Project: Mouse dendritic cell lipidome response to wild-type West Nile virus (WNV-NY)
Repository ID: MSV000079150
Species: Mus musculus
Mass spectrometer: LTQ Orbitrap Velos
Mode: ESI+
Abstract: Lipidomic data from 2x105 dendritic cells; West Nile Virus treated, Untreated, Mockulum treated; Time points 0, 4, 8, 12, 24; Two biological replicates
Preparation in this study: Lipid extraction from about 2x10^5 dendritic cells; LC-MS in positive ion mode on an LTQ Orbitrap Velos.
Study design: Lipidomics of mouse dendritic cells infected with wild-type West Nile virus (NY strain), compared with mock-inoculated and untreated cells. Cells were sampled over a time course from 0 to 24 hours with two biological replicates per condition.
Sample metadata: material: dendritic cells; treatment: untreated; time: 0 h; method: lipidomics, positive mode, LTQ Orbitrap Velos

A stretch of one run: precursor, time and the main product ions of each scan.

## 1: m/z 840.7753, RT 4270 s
775.549 [100]
774.551 [6]
763.513 [36]
523.264 [16]
522.266 [8]
451.454 [15]
423.424 [5]
184.075 [77]
143.107 [5]
115.077 [5]

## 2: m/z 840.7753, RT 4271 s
840.788 [12]
823.830 [21]
822.880 [11]
805.796 [12]
793.562 [100]
792.792 [11]
763.570 [47]
455.423 [8]
451.414 [16]
427.281 [11]

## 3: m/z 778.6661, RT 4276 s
761.706 [21]
760.797 [14]
743.668 [100]
731.683 [7]
508.693 [4]
507.659 [5]

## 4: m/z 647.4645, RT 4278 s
630.675 [4]
629.683 [19]
628.737 [8]
592.417 [9]
591.460 [29]
442.343 [26]
441.326 [100]
385.254 [12]
347.163 [6]

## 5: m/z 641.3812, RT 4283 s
584.076 [18]
407.306 [22]
407.149 [17]
384.776 [17]
346.915 [18]
195.038 [24]
171.016 [100]
169.003 [21]
153.005 [53]
109.143 [19]

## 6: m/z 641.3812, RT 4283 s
624.546 [54]
623.668 [54]
622.635 [23]
585.497 [15]
583.625 [11]
565.226 [9]
480.533 [11]
452.535 [13]
389.288 [66]
194.993 [100]

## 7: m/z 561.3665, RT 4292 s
544.559 [9]
543.615 [44]
525.531 [4]
511.662 [9]
494.379 [10]
493.322 [100]

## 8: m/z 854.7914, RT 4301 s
837.788 [100]
837.014 [48]
819.741 [53]
693.640 [31]
581.514 [45]
507.610 [37]
479.451 [48]
451.415 [72]
441.288 [40]
413.237 [35]

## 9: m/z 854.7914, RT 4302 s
837.773 [100]
837.000 [65]
819.759 [44]
707.664 [32]
581.607 [32]
479.567 [61]
469.420 [35]
451.534 [78]
441.383 [32]
413.401 [34]

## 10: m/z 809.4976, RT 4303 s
792.520 [18]
791.872 [6]
791.107 [4]
435.455 [100]
417.423 [57]
339.998 [18]

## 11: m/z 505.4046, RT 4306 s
488.408 [97]
487.586 [100]
478.565 [9]
469.551 [18]
283.208 [10]
281.317 [9]
255.309 [14]
253.113 [9]
235.206 [9]
227.241 [16]

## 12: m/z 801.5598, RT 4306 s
219.176 [11]
185.078 [3]
184.075 [100]

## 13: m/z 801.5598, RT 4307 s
784.637 [20]
783.968 [28]
782.941 [6]
728.381 [10]
549.419 [3]
219.072 [100]
203.095 [6]
183.957 [7]

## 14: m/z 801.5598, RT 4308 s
784.521 [24]
783.853 [20]
782.776 [5]
765.818 [3]
728.500 [4]
219.118 [100]
203.159 [8]
184.072 [12]

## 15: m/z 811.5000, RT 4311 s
794.559 [45]
793.723 [40]
751.593 [18]
437.442 [97]
436.466 [54]
435.446 [100]
419.433 [50]
418.440 [34]
417.484 [55]
339.928 [18]

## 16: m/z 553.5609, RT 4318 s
405.822 [93]
297.079 [100]
243.280 [86]
165.091 [87]
116.048 [84]

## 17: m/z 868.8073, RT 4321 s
852.970 [4]
771.572 [5]
670.724 [4]
539.114 [5]
499.569 [4]
380.404 [4]
362.270 [6]
280.033 [4]
197.059 [4]
184.074 [100]

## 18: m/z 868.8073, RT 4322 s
851.671 [64]
850.690 [51]
805.786 [54]
791.812 [50]
749.704 [37]
693.643 [33]
479.565 [100]
455.344 [44]
451.553 [58]
427.362 [65]

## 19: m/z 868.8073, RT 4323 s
851.799 [53]
850.954 [72]
833.933 [32]
763.750 [29]
749.716 [31]
679.728 [43]
469.422 [32]
455.414 [71]
451.547 [100]
427.389 [60]

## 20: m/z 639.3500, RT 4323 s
583.253 [100]
582.250 [20]
527.189 [24]
526.193 [9]
395.101 [6]
394.093 [10]
311.297 [8]
283.266 [8]
195.037 [4]
109.102 [5]

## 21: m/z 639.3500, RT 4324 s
622.526 [28]
621.684 [26]
620.602 [8]
584.331 [5]
583.272 [100]
582.285 [21]
527.347 [4]
311.240 [4]
283.241 [7]

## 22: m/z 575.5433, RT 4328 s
558.559 [59]
557.615 [100]
525.532 [32]
515.343 [17]
503.476 [12]
487.581 [14]
339.324 [22]
323.040 [36]
311.254 [13]
294.311 [20]

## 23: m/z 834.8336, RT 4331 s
817.773 [93]
816.741 [58]
799.979 [30]
776.623 [94]
563.538 [75]
535.570 [46]
479.658 [45]
465.502 [32]
452.428 [100]
451.500 [58]

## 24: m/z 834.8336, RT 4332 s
817.806 [100]
816.792 [55]
799.677 [27]
776.667 [70]
563.535 [68]
549.511 [26]
480.563 [37]
452.491 [43]
451.512 [56]
356.188 [25]

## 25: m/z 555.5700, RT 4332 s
555.572 [100]
499.241 [73]
455.352 [15]
307.357 [15]
270.956 [16]
261.184 [21]
230.753 [16]
227.029 [18]
219.129 [13]
112.896 [15]

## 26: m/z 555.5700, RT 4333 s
538.576 [31]
537.598 [100]
519.543 [19]
500.264 [17]
499.285 [75]
498.653 [12]
495.517 [11]
483.339 [29]
471.486 [9]
447.495 [21]

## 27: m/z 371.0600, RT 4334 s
371.057 [8]
353.047 [5]
329.010 [14]
310.999 [11]
268.952 [8]
195.038 [100]
116.969 [14]

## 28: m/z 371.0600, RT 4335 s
355.055 [11]
353.027 [16]
328.989 [100]
310.955 [10]
294.956 [14]
268.897 [5]
259.228 [9]
194.974 [23]
128.959 [4]

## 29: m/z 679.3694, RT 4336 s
662.429 [43]
661.560 [100]
643.667 [35]
606.587 [21]
506.831 [15]
457.371 [15]
423.425 [39]
405.394 [24]
395.123 [15]
185.115 [19]

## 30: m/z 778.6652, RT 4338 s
761.724 [17]
760.782 [14]
743.635 [100]
731.703 [4]
507.496 [4]

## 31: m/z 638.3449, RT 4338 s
582.250 [100]
581.247 [13]
526.187 [29]
525.185 [9]
394.093 [7]
393.089 [8]
337.026 [4]

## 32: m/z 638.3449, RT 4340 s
621.473 [14]
620.797 [5]
583.293 [4]
582.295 [100]
581.336 [17]
526.255 [3]

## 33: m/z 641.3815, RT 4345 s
624.550 [36]
623.608 [80]
622.845 [10]
591.675 [10]
585.431 [16]
480.687 [11]
395.471 [9]
389.211 [10]
283.312 [14]
194.957 [100]

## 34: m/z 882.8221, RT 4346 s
865.799 [54]
864.866 [41]
805.904 [24]
707.705 [33]
609.644 [28]
581.663 [45]
580.552 [26]
479.541 [100]
469.452 [40]
441.384 [62]

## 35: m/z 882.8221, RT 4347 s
865.851 [94]
864.894 [58]
777.964 [77]
763.656 [72]
609.721 [48]
497.537 [47]
479.573 [100]
469.419 [46]
451.543 [88]
441.355 [92]

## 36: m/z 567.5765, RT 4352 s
550.582 [23]
549.587 [100]
511.139 [18]
495.494 [13]
328.374 [8]
311.388 [19]
309.269 [13]
283.333 [18]
282.341 [24]
281.297 [8]

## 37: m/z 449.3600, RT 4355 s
431.347 [78]
309.176 [31]
308.216 [40]
291.152 [100]
290.153 [98]
289.006 [37]
142.077 [87]
141.111 [75]
99.071 [23]
85.082 [52]

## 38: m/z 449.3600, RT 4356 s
432.427 [18]
431.461 [48]
389.278 [20]
309.229 [28]
308.152 [23]
291.178 [83]
290.205 [100]
289.162 [25]
142.137 [43]
141.153 [59]

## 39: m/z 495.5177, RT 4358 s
495.516 [85]
439.286 [100]
383.370 [89]
369.400 [79]
355.372 [84]
341.422 [71]
327.323 [77]
313.271 [59]
299.308 [64]
285.271 [68]

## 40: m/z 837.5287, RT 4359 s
820.563 [12]
819.821 [9]
463.459 [100]
445.464 [67]
339.930 [16]

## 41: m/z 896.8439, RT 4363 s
879.895 [100]
879.128 [49]
861.827 [8]
763.759 [9]
599.608 [32]
551.756 [12]
483.376 [9]
479.473 [10]
455.428 [9]
399.372 [12]

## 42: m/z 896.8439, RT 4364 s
879.801 [100]
878.890 [35]
763.807 [11]
623.752 [13]
601.654 [12]
599.590 [31]
551.593 [12]
479.772 [32]
455.385 [14]
451.695 [12]

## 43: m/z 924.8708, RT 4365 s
907.780 [100]
907.068 [85]
861.701 [46]
735.753 [29]
721.692 [30]
651.550 [44]
595.638 [26]
579.709 [33]
577.574 [73]
511.564 [27]

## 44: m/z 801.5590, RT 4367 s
219.176 [26]
185.079 [3]
184.075 [100]

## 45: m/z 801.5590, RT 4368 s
784.507 [27]
783.678 [15]
782.717 [5]
728.361 [10]
560.078 [6]
219.115 [100]
203.137 [4]
184.074 [4]

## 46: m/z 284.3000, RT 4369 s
267.248 [100]
266.323 [32]
256.313 [14]
249.211 [60]
242.181 [3]
228.258 [5]
178.228 [4]
158.191 [9]
143.131 [3]
139.172 [4]

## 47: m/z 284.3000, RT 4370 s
267.284 [100]
266.199 [33]
256.255 [11]
249.211 [55]
248.208 [13]
247.099 [6]
185.199 [5]
158.054 [11]
150.056 [4]

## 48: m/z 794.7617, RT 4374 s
777.706 [90]
776.848 [40]
549.486 [50]
523.505 [57]
521.502 [100]
493.455 [62]
479.539 [41]
465.539 [52]
451.474 [41]
409.368 [48]

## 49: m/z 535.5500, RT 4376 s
519.073 [31]
517.570 [9]
503.204 [9]
482.546 [12]
481.552 [100]
463.509 [8]
445.536 [5]
299.330 [4]
281.074 [7]
255.308 [4]

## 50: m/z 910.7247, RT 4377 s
895.297 [26]
893.873 [43]
892.946 [100]
853.084 [30]
847.738 [30]
777.886 [28]
721.710 [40]
629.797 [25]
479.547 [32]
469.362 [39]

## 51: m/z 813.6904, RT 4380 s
796.766 [6]
795.783 [34]
784.201 [3]
777.900 [4]
423.263 [3]
184.003 [100]

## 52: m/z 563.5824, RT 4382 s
563.589 [19]
509.556 [100]
489.497 [23]
471.483 [5]

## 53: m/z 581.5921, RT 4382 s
525.184 [100]
469.121 [19]
419.398 [3]
393.089 [53]
337.026 [28]
239.050 [6]
147.118 [6]

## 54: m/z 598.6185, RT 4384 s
581.560 [100]
580.529 [48]
556.507 [16]
540.453 [18]
538.607 [39]
521.700 [33]
441.699 [12]
423.428 [24]
297.322 [12]
283.319 [27]

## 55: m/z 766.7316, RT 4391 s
749.675 [89]
748.905 [100]
523.551 [29]
521.613 [54]
507.562 [50]
495.476 [64]
493.523 [28]
451.513 [26]
325.285 [28]
297.307 [37]

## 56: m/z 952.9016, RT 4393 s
935.847 [100]
935.078 [72]
917.918 [23]
875.809 [41]
845.661 [50]
721.632 [22]
679.740 [29]
653.581 [35]
651.616 [40]
605.694 [20]

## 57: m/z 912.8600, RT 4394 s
894.941 [100]
871.129 [29]
842.487 [21]
841.063 [20]
829.575 [23]
595.715 [22]
479.543 [19]
478.657 [14]
445.241 [23]
406.425 [17]

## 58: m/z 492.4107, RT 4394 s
448.002 [38]
380.025 [35]
335.697 [30]
235.974 [31]
228.234 [100]
153.960 [44]
103.980 [35]
100.915 [32]
97.101 [42]
91.955 [33]

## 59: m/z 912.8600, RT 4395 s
903.926 [14]
895.960 [39]
894.982 [100]
871.074 [25]
863.753 [11]
856.428 [18]
853.199 [19]
825.076 [10]
595.477 [10]
499.412 [11]

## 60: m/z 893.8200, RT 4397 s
884.249 [26]
876.839 [85]
875.724 [100]
857.995 [32]
833.811 [38]
821.925 [47]
767.652 [40]
675.387 [30]
479.561 [35]
452.466 [28]

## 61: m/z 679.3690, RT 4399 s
662.655 [72]
661.778 [100]
661.023 [50]
652.631 [28]
623.483 [25]
621.499 [15]
614.726 [17]
575.456 [15]
437.465 [27]
309.320 [16]

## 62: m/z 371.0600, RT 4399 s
371.057 [8]
353.047 [4]
329.010 [13]
310.999 [10]
268.952 [8]
195.038 [100]
116.969 [13]

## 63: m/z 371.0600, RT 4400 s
355.158 [25]
352.966 [21]
328.986 [100]
311.023 [10]
294.978 [12]
259.157 [25]
241.152 [6]
194.994 [22]
147.046 [9]
129.009 [9]

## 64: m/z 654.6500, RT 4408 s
637.499 [66]
451.477 [51]
423.439 [100]
409.415 [32]
395.398 [55]
381.386 [29]
367.383 [33]
339.409 [32]
297.368 [42]
269.225 [61]

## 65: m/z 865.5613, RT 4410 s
848.646 [7]
848.001 [9]
491.526 [100]
473.535 [57]
340.028 [15]

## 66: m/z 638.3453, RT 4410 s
582.250 [100]
581.247 [12]
526.187 [63]
525.184 [23]
470.126 [12]
394.093 [39]
393.090 [43]
338.030 [25]
337.026 [48]
147.118 [15]

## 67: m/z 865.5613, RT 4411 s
848.576 [10]
847.941 [4]
491.540 [100]
473.511 [75]
339.990 [12]
319.369 [4]

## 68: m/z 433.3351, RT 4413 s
433.340 [15]
377.093 [19]
245.000 [23]
210.951 [16]
208.954 [15]
149.024 [95]
147.118 [13]
140.829 [4]
122.962 [5]
98.985 [100]

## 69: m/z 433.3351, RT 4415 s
376.980 [36]
322.917 [45]
320.968 [53]
307.104 [29]
293.199 [33]
289.122 [99]
275.073 [100]
141.117 [63]
127.120 [63]
85.117 [48]

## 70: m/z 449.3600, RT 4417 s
431.426 [54]
389.300 [26]
309.178 [46]
308.235 [41]
291.185 [100]
290.141 [99]
289.175 [39]
142.108 [58]
141.064 [85]
85.088 [45]

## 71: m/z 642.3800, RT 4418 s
565.703 [69]
423.751 [78]
401.461 [85]
390.421 [69]
380.878 [70]
277.811 [75]
215.889 [75]
175.802 [74]
156.139 [100]
123.119 [100]

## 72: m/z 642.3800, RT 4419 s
625.584 [100]
624.613 [51]
623.600 [30]
582.439 [13]
543.765 [12]
537.695 [34]
523.648 [15]
509.732 [40]
196.093 [13]
195.111 [18]

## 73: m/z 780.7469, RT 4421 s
763.882 [39]
762.927 [100]
745.760 [21]
535.636 [29]
521.575 [29]
509.563 [31]
507.562 [34]
451.550 [23]
339.326 [19]
311.305 [24]

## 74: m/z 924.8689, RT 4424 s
907.873 [100]
906.993 [43]
890.011 [14]
819.823 [16]
651.628 [30]
625.607 [15]
603.799 [16]
579.706 [36]
577.638 [46]
487.849 [14]

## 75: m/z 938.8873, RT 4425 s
921.995 [46]
921.158 [59]
791.735 [38]
777.645 [35]
749.703 [25]
735.657 [42]
686.334 [100]
679.629 [28]
497.361 [56]
469.435 [63]

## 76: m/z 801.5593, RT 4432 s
796.602 [5]
644.502 [4]
630.560 [5]
536.530 [5]
445.712 [5]
313.062 [6]
229.271 [4]
219.176 [100]
184.075 [89]
109.103 [7]

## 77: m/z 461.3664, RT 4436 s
444.288 [8]
443.526 [30]
321.243 [33]
307.178 [46]
303.147 [92]
289.226 [100]
155.093 [50]
149.015 [11]
141.105 [83]
99.081 [49]

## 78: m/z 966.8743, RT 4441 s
949.062 [59]
777.981 [48]
749.752 [35]
735.852 [36]
623.709 [36]
553.460 [54]
525.511 [61]
479.528 [100]
451.486 [84]
437.463 [37]

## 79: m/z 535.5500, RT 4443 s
519.152 [67]
517.679 [22]
503.185 [28]
481.546 [100]
461.476 [22]
283.230 [21]
280.976 [21]
255.217 [68]
237.215 [37]
219.212 [21]

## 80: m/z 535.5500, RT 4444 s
519.101 [72]
517.578 [21]
503.130 [34]
481.526 [100]
463.505 [22]
461.461 [24]
281.020 [21]
255.177 [42]
237.189 [28]
219.170 [19]

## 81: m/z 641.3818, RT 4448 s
624.563 [56]
623.651 [96]
622.690 [15]
585.599 [19]
584.344 [18]
581.686 [15]
564.655 [18]
536.889 [16]
501.531 [17]
195.020 [100]

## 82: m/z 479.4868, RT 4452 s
461.396 [8]
425.458 [100]
407.369 [14]
405.455 [18]
389.448 [8]
237.199 [3]

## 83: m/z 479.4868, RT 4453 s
479.491 [21]
461.415 [10]
425.466 [100]
407.427 [15]
405.464 [13]
389.419 [8]
237.086 [4]
227.216 [3]
219.106 [3]

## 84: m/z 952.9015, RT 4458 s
935.955 [100]
935.045 [47]
875.814 [24]
845.606 [31]
653.714 [36]
651.576 [27]
606.674 [24]
605.615 [22]
579.798 [19]
507.674 [17]

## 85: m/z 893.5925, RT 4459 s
876.034 [24]
855.963 [14]
782.040 [9]
739.697 [8]
724.959 [10]
641.340 [9]
636.269 [11]
519.590 [100]
501.525 [87]
340.081 [13]

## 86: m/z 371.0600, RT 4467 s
354.982 [28]
353.182 [17]
328.990 [100]
311.013 [8]
294.985 [8]
259.162 [30]
241.034 [7]
194.951 [19]
146.970 [8]
129.030 [11]

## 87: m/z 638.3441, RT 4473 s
582.251 [100]
581.247 [15]
526.187 [26]
525.184 [9]
394.093 [7]
393.089 [9]
337.026 [4]

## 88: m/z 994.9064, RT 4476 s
977.141 [38]
805.743 [53]
721.673 [40]
581.539 [100]
553.463 [82]
507.543 [83]
479.560 [56]
451.532 [65]
423.483 [73]
311.250 [51]

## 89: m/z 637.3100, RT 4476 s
637.309 [12]
581.248 [100]
525.184 [41]
469.122 [4]
393.089 [22]
337.026 [11]

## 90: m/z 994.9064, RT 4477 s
977.152 [84]
861.935 [64]
819.856 [66]
805.913 [54]
721.861 [61]
609.541 [61]
581.560 [100]
553.585 [89]
507.590 [74]
451.477 [74]

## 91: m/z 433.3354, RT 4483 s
415.379 [30]
377.183 [29]
322.888 [26]
320.972 [47]
307.250 [26]
289.166 [84]
275.100 [100]
149.025 [26]
141.084 [67]
85.080 [52]

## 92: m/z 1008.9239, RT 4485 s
991.210 [98]
903.872 [57]
862.008 [64]
805.817 [56]
735.795 [48]
623.693 [79]
595.563 [78]
567.618 [79]
507.573 [61]
479.555 [100]

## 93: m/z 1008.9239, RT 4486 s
991.058 [52]
791.749 [50]
763.754 [57]
749.718 [53]
707.661 [43]
595.592 [56]
567.604 [82]
539.548 [45]
479.496 [100]
423.514 [46]

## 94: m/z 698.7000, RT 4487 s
681.614 [100]
680.621 [61]
640.233 [29]
523.736 [42]
509.613 [47]
508.600 [35]
481.479 [55]
480.533 [43]
452.809 [58]
425.249 [51]

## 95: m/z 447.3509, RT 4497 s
307.218 [35]
289.112 [100]
149.131 [6]
141.124 [72]
99.099 [20]

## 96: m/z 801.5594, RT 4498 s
784.546 [24]
783.848 [16]
782.760 [6]
728.298 [11]
560.135 [4]
504.311 [3]
219.102 [100]
203.125 [4]

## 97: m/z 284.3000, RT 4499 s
267.273 [100]
266.240 [29]
256.226 [8]
249.260 [48]
248.247 [21]
200.252 [4]
199.217 [4]
171.198 [4]
158.070 [12]
102.115 [4]

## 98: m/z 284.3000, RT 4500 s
267.256 [100]
266.146 [24]
256.214 [9]
249.214 [58]
248.234 [14]
247.236 [4]
186.134 [3]

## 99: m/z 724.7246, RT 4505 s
706.859 [50]
507.600 [31]
451.524 [100]
409.465 [24]
395.413 [43]
367.436 [34]
364.380 [23]
353.428 [20]
339.408 [79]
311.349 [63]

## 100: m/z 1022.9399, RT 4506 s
1005.018 [82]
819.773 [55]
791.842 [68]
777.821 [53]
637.550 [60]
609.589 [68]
581.499 [100]
553.545 [91]
507.602 [100]
479.469 [74]
